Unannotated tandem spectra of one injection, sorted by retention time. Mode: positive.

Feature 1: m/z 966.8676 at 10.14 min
185.029  3, 193.159  3, 200.949  4, 226.949  5, 240.112  3, 255.129  4, 312.364  5, 326.336  3, 361.187  4, 405.920  4, 417.261  3, 425.480  3, 437.210  3, 466.536  5, 480.371  5, 488.048  4, 494.566  100, 495.297  52, 495.569  37, 496.295  9, 496.571  9, 497.301  6, 499.546  3, 513.326  4, 536.331  4, 573.359  3, 832.827  3, 966.875  11

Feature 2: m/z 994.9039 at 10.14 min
140.072  11, 158.965  9, 184.893  8, 215.064  9, 226.950  21, 264.926  11, 271.133  9, 274.150  9, 296.158  8, 344.021  9, 352.100  10, 352.170  9, 388.846  15, 475.759  8, 489.509  8, 490.161  10, 507.544  9, 508.571  8, 519.359  10, 520.588  14, 522.597  100, 523.595  36, 523.667  9, 524.604  19, 529.215  8, 702.790  8, 855.789  10, 994.895  25

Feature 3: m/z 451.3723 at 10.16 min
100.040  6, 161.093  7, 184.888  5, 185.893  5, 191.002  7, 197.974  5, 203.906  6, 243.053  6, 259.022  6, 269.183  6, 275.076  5, 322.812  5, 350.805  8, 372.319  5, 412.126  6, 413.259  14, 413.323  8, 414.290  6, 449.211  4, 449.327  7, 451.373  100

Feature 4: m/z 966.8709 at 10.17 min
109.061  4, 226.949  8, 227.025  6, 227.106  5, 227.139  6, 229.069  4, 312.164  6, 312.336  5, 320.848  5, 380.381  4, 397.234  5, 424.903  5, 449.003  4, 491.368  4, 494.563  100, 495.295  10, 495.566  44, 496.301  7, 496.574  12, 497.303  5, 498.529  6, 498.905  5, 509.595  5, 567.896  5, 628.871  5, 768.171  5, 902.747  5, 949.830  5

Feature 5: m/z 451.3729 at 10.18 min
123.114  3, 142.939  2, 172.098  3, 197.134  3, 226.198  2, 235.126  2, 254.878  2, 283.115  2, 313.251  2, 369.024  3, 378.318  2, 385.175  2, 385.228  2, 413.265  6, 414.290  3, 430.838  2, 436.407  2, 437.360  3, 446.842  3, 448.391  2, 448.914  2, 449.298  2, 451.374  100

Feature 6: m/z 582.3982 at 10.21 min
115.109  5, 117.088  6, 158.966  5, 184.894  5, 226.954  6, 228.900  6, 245.149  6, 253.882  6, 254.131  5, 311.921  5, 315.287  7, 333.817  7, 371.157  6, 388.846  6, 398.834  5, 447.890  5, 454.782  7, 469.313  6, 495.316  6, 511.182  6, 544.993  5, 551.353  6, 556.398  5, 578.522  6, 579.935  6, 580.179  7, 580.406  5, 582.401  100

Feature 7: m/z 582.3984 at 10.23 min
121.102  6, 162.095  7, 173.082  7, 192.148  6, 203.182  6, 226.952  10, 234.142  6, 249.220  6, 293.199  6, 310.152  6, 314.845  8, 358.903  7, 360.337  7, 442.878  8, 446.904  6, 451.283  7, 534.103  6, 541.440  6, 547.417  6, 550.363  6, 551.821  7, 553.913  7, 562.574  6, 571.907  7, 573.402  6, 579.392  7, 579.931  6, 582.399  100

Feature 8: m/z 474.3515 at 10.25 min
123.077  4, 167.146  4, 173.019  5, 187.163  4, 199.173  4, 200.953  7, 201.015  5, 221.100  5, 243.053  4, 245.065  6, 254.129  4, 268.958  4, 270.979  5, 278.052  5, 336.928  4, 348.178  5, 354.711  4, 362.918  7, 370.149  4, 402.371  5, 406.730  5, 418.262  4, 434.970  5, 471.374  4, 471.484  5, 472.326  7, 472.486  6, 474.354  100

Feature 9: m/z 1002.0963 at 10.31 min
173.092  6, 177.068  6, 179.073  7, 226.950  9, 257.152  7, 285.131  7, 295.210  8, 298.911  7, 362.930  10, 368.054  6, 388.852  9, 430.912  13, 456.848  7, 466.540  7, 467.525  7, 492.542  6, 494.565  100, 495.570  47, 496.563  10, 505.349  6, 561.314  6, 730.820  6, 774.815  6, 906.823  7, 935.781  6, 997.725  7, 999.683  7, 1000.575  7

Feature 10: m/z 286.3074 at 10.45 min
123.083  6, 159.034  6, 204.023  6, 228.139  7, 238.182  5, 240.232  6, 248.250  5, 266.285  4, 268.293  7, 278.052  5, 283.002  6, 284.292  100, 284.325  11, 286.309  74

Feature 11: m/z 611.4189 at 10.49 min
122.096  7, 129.144  3, 139.075  3, 173.158  3, 187.103  3, 241.087  4, 249.110  3, 256.138  3, 267.860  3, 285.108  4, 335.816  3, 379.915  3, 387.133  3, 411.073  3, 430.916  4, 446.968  3, 473.898  3, 482.520  3, 509.559  3, 576.312  3, 600.950  3, 607.486  3, 608.281  3, 608.433  3, 608.756  3, 609.102  3, 609.843  3, 611.422  100

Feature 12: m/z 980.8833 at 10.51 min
53.981  5, 158.964  5, 174.943  6, 189.090  6, 226.953  14, 227.875  7, 265.088  6, 271.326  7, 339.169  6, 340.376  7, 362.927  6, 378.899  7, 407.232  7, 430.905  8, 437.252  6, 476.888  5, 494.563  100, 495.565  33, 496.580  8, 522.590  9, 556.581  5, 582.867  5, 586.775  5, 601.233  6, 934.789  7, 938.688  6, 977.562  7, 980.891  7

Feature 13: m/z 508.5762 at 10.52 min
144.081  1, 186.105  2, 200.961  1, 201.086  3, 211.090  1, 243.134  1, 243.295  1, 245.071  1, 256.259  2, 256.299  1, 263.871  1, 270.311  1, 273.149  1, 284.148  1, 374.881  2, 438.239  1, 439.147  2, 441.365  1, 465.166  1, 484.730  1, 494.780  1, 500.596  1, 505.305  1, 505.520  1, 505.752  1, 506.528  2, 506.557  3, 508.580  100

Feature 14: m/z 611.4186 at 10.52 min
115.111  4, 117.093  4, 135.089  4, 184.883  3, 199.154  3, 200.964  4, 220.104  4, 220.938  4, 226.952  7, 227.950  3, 234.182  3, 243.174  4, 262.919  3, 268.299  3, 271.123  5, 283.290  3, 365.257  4, 372.220  3, 404.912  3, 429.274  4, 437.864  4, 506.549  3, 600.941  4, 602.454  4, 609.081  3, 609.259  3, 609.458  11, 611.424  100

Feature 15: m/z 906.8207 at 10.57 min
158.963  14, 226.949  100, 256.141  11, 286.865  12, 294.941  11, 296.912  13, 320.863  16, 322.948  11, 348.275  11, 362.924  37, 398.234  11, 422.874  14, 430.913  29, 442.872  11, 477.271  10, 494.568  48, 495.575  15, 497.027  13, 498.898  13, 634.873  29, 702.860  13, 754.341  11, 770.863  26, 838.867  14, 841.973  10, 860.886  10, 881.817  10, 903.561  11

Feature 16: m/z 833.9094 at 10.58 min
133.102  4, 158.961  4, 219.161  4, 226.952  13, 266.117  5, 271.202  5, 277.173  4, 294.952  4, 298.925  5, 352.884  4, 362.928  7, 430.912  5, 490.875  5, 492.243  4, 494.563  100, 494.750  4, 495.567  43, 496.566  11, 497.580  8, 498.895  6, 566.883  10, 634.886  6, 638.782  4, 702.866  10, 770.853  9, 830.015  4, 830.990  4, 831.151  4

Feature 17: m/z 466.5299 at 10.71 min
134.096  5, 158.966  6, 159.079  5, 167.094  5, 199.095  7, 200.103  6, 226.952  11, 243.128  5, 258.286  6, 263.116  5, 270.308  5, 287.138  6, 288.928  5, 322.258  7, 323.145  5, 393.325  6, 397.147  6, 398.977  6, 414.380  5, 425.973  6, 430.925  6, 447.141  6, 450.772  6, 463.186  7, 463.777  6, 464.423  15, 464.488  6, 466.535  100

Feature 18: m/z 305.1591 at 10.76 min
93.076  7, 99.923  7, 149.981  7, 207.142  7, 208.097  8, 209.117  7, 229.114  6, 235.132  6, 237.108  6, 243.026  6, 247.128  9, 248.106  6, 260.880  8, 263.125  6, 264.729  8, 282.262  7, 283.065  7, 288.877  8, 289.135  6, 302.358  8, 303.082  7, 303.115  6, 303.144  28, 305.161  100

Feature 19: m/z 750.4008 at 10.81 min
158.967  3, 179.103  2, 226.950  5, 271.123  2, 294.974  2, 345.173  2, 362.924  3, 423.083  2, 430.911  3, 441.277  2, 494.571  4, 653.324  2, 654.318  2, 655.325  2, 693.335  4, 709.279  2, 709.380  100, 710.381  52, 711.379  55, 711.506  2, 712.381  23, 713.382  3, 746.831  2, 746.947  2, 747.779  2, 747.853  6, 748.869  3, 750.410  8

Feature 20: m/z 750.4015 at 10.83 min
158.964  2, 221.222  1, 226.951  2, 270.979  1, 447.895  2, 494.566  2, 495.567  2, 604.043  1, 613.135  2, 634.879  2, 653.316  2, 693.343  2, 694.350  2, 695.348  2, 709.380  100, 709.503  2, 710.383  58, 710.461  2, 711.378  61, 712.383  29, 713.385  6, 744.012  1, 746.849  4, 747.493  2, 747.852  4, 748.529  2, 748.846  2, 750.408  7

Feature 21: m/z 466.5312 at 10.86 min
129.989  9, 150.032  7, 155.187  10, 182.111  7, 226.965  9, 228.955  7, 238.253  8, 240.266  7, 243.945  8, 254.875  7, 255.285  9, 267.137  7, 275.090  7, 285.293  7, 286.821  7, 288.161  9, 328.894  7, 350.313  7, 398.854  8, 407.288  9, 419.194  8, 419.296  8, 442.155  9, 445.959  8, 463.300  10, 464.223  9, 464.511  9, 466.533  100

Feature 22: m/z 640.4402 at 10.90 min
107.089  3, 146.090  3, 146.868  3, 158.964  3, 174.162  3, 185.137  3, 186.127  2, 191.076  3, 214.159  3, 226.954  7, 227.955  3, 243.171  3, 266.126  3, 311.166  3, 337.178  2, 362.923  4, 402.959  3, 430.915  6, 482.529  4, 505.762  3, 507.144  4, 566.897  3, 577.527  3, 629.472  3, 637.459  4, 637.626  3, 638.480  3, 640.444  100

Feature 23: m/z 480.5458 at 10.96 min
184.894  4, 205.087  4, 226.250  3, 227.118  3, 254.285  6, 270.315  4, 275.143  3, 284.292  4, 300.996  3, 343.925  4, 357.152  4, 358.959  4, 418.889  3, 420.255  4, 430.243  4, 438.501  4, 441.297  6, 442.315  3, 449.729  5, 450.282  3, 464.447  3, 464.506  3, 465.441  3, 477.310  3, 478.232  3, 478.335  3, 478.496  2, 480.548  100

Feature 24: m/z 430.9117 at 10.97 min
82.922  3, 85.082  3, 90.995  5, 158.962  17, 159.024  3, 184.899  3, 185.885  3, 195.100  3, 215.102  3, 226.864  3, 226.951  100, 227.955  6, 237.258  3, 252.873  5, 276.170  3, 294.946  6, 314.240  3, 320.864  4, 362.736  3, 362.925  5, 369.242  3, 384.225  3, 386.969  3, 428.243  6, 428.294  9, 428.375  3, 428.730  3, 429.309  11

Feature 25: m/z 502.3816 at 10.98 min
106.080  3, 149.088  3, 158.963  6, 178.988  4, 184.888  8, 195.100  5, 196.108  4, 226.950  12, 227.960  4, 228.952  4, 229.120  4, 235.105  4, 242.929  4, 250.119  4, 280.316  4, 299.205  4, 300.203  3, 301.110  6, 302.978  4, 320.864  6, 371.149  3, 388.853  7, 422.374  4, 436.457  4, 479.465  4, 500.449  7, 500.516  13, 502.384  100

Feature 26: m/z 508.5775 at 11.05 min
135.116  2, 226.945  3, 228.232  1, 242.288  1, 255.161  2, 256.265  3, 256.295  2, 258.155  2, 268.163  1, 270.319  2, 274.928  2, 306.887  2, 331.280  1, 362.933  2, 369.116  1, 375.949  2, 388.273  1, 403.162  1, 426.376  2, 439.141  3, 441.293  2, 442.298  1, 479.186  1, 505.323  2, 505.927  2, 506.413  2, 506.529  7, 508.580  100

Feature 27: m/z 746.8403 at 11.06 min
226.952  1, 494.565  1, 653.321  2, 693.348  6, 694.355  2, 709.379  100, 710.383  31, 711.379  13, 712.380  1, 746.839  2

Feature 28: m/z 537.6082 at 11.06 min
162.148  40, 163.087  47, 200.065  51, 255.288  42, 256.268  45, 264.263  44, 273.132  41, 282.279  40, 284.302  46, 290.178  42, 318.791  55, 333.167  40, 340.343  42, 409.786  52, 441.281  42, 444.342  41, 448.370  46, 456.353  41, 492.549  93, 495.387  45, 504.303  49, 521.547  45, 534.348  47, 534.521  55, 535.271  70, 535.322  47, 535.474  100, 535.596  68

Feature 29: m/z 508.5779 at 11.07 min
121.023  2, 127.036  2, 147.083  2, 188.114  3, 211.035  2, 226.952  2, 230.928  2, 243.131  2, 254.285  2, 256.264  3, 270.318  3, 273.129  2, 275.143  2, 306.881  2, 361.800  2, 371.164  4, 390.323  2, 404.923  2, 439.154  4, 440.158  2, 441.301  4, 476.285  2, 493.598  2, 506.387  3, 506.535  7, 506.567  3, 506.877  2, 508.580  100

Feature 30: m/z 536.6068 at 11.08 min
143.046  9, 144.086  6, 158.962  11, 185.086  6, 211.029  7, 211.241  6, 226.947  6, 252.116  8, 265.966  9, 282.316  6, 284.293  10, 284.332  7, 337.796  6, 363.794  7, 364.368  8, 371.230  6, 453.807  7, 471.793  10, 478.534  6, 481.256  7, 507.276  6, 519.455  6, 532.876  7, 533.588  6, 534.356  7, 534.453  11, 534.601  16, 536.610  100

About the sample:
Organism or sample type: Cyanobacteria
Acquired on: maXis
Preparation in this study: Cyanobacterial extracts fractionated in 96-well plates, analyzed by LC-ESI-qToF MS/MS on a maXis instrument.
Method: LC-ESI-qToF MS/MS, maXis
Dataset: Cyanobacteria
MassIVE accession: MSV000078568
